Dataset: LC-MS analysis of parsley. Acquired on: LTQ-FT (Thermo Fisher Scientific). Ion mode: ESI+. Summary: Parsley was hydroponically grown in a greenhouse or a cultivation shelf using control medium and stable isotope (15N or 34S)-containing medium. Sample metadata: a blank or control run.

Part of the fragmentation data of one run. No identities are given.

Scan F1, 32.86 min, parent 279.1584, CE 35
149.0249 35
166.9648 12
204.1443 5
204.9306 100
261.0677 11

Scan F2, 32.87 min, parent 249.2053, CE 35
114.8874 38
117.0645 11
173.0751 100
174.9616 10
193.2131 5
203.0496 8
221.1366 10
231.0056 28

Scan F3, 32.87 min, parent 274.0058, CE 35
133.0810 9
147.0768 13
149.1479 6
172.9353 14
175.1080 14
191.0696 13
192.9381 6
201.0594 15
201.9113 7
210.1974 6
211.0775 4
212.0646 5
215.0777 11
217.9521 7
227.8925 14
230.0567 16
232.7557 73
237.2578 5
237.9753 8
243.7556 8
246.7896 14
250.9321 23
255.2607 100
256.0662 70

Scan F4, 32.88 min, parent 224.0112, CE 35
152.1065 8
153.0495 12
177.2303 5
182.9043 100
195.1097 5
196.0798 5
201.0640 5
205.1661 5
206.0889 15
207.1279 21
208.1071 14
209.0677 9

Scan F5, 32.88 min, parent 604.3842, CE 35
177.0180 8
207.0108 37
263.2524 49
474.3929 13
475.1086 100
516.1312 5
530.7740 19
536.7351 5
557.8994 12
566.3058 8
577.0594 5
585.7549 16
587.2751 10
595.4434 6

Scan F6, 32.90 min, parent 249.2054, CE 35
114.8774 32
117.0568 16
172.9315 100
175.0249 12
193.1199 6
203.0900 7
208.0852 4
231.0513 14

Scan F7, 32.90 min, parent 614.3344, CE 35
265.0226 44
300.2450 44
306.9334 30
315.9688 21
355.4236 17
425.4622 44
445.5109 58
452.9277 77
463.1854 11
464.2241 67
509.4428 22
540.6415 14
557.3166 81
568.2538 47
569.4643 59
571.1019 74
572.5458 61
573.3906 24
574.1397 32
576.3599 18
577.8842 15
591.5997 45
596.0721 100
597.2731 34
598.0150 30
600.1536 47
602.9198 75
605.6793 29

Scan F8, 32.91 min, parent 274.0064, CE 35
121.0407 10
129.0534 8
144.0934 4
146.8477 6
149.0285 9
153.9799 6
160.9837 5
171.1240 11
185.0445 10
199.2567 19
201.2515 4
215.0138 18
216.1813 6
217.1070 22
229.1929 9
232.9778 88
249.0416 5
255.2257 93
256.1886 100
257.1687 9

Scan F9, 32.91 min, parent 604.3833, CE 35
177.1982 25
207.1535 100
225.1437 5
263.1513 56
407.7992 21
474.6984 94
475.3242 82
480.1305 7
481.2899 7
514.2058 17
519.8641 7
530.3690 24
531.0627 56
531.8049 7
540.7230 8
558.3129 4
563.0328 16
567.8218 13
576.7017 34
586.0273 35
594.9342 14

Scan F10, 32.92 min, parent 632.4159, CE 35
207.0671 100
263.1494 59
319.2185 10
407.9341 54
486.1548 24
487.0450 8
489.3579 53
506.2139 8
520.0714 30
525.6674 21
533.0772 28
537.4460 13
539.6978 27
546.2805 23
552.9273 11
558.8949 7
560.9411 19
584.4389 7
585.9824 53
587.8563 25
591.0231 16
596.0182 43
604.4272 9
613.4130 47
614.7396 50
623.1296 19
625.9260 33
630.8824 6

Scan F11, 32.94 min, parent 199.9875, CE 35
158.8702 100

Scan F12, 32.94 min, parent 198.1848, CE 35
66.9428 20
68.9352 47
70.9879 15
71.9800 15
78.9927 22
80.9118 57
82.9933 91
86.0477 20
92.9846 37
95.0461 46
97.0262 100
100.0774 38
105.0209 33
105.9923 22
106.9862 62
109.0249 13
111.0694 31
113.9928 37
121.0809 56
125.0395 15
128.1094 21
135.0679 12
142.0544 12
156.1652 15
156.9275 86
163.1730 18
180.1771 45
181.1297 14
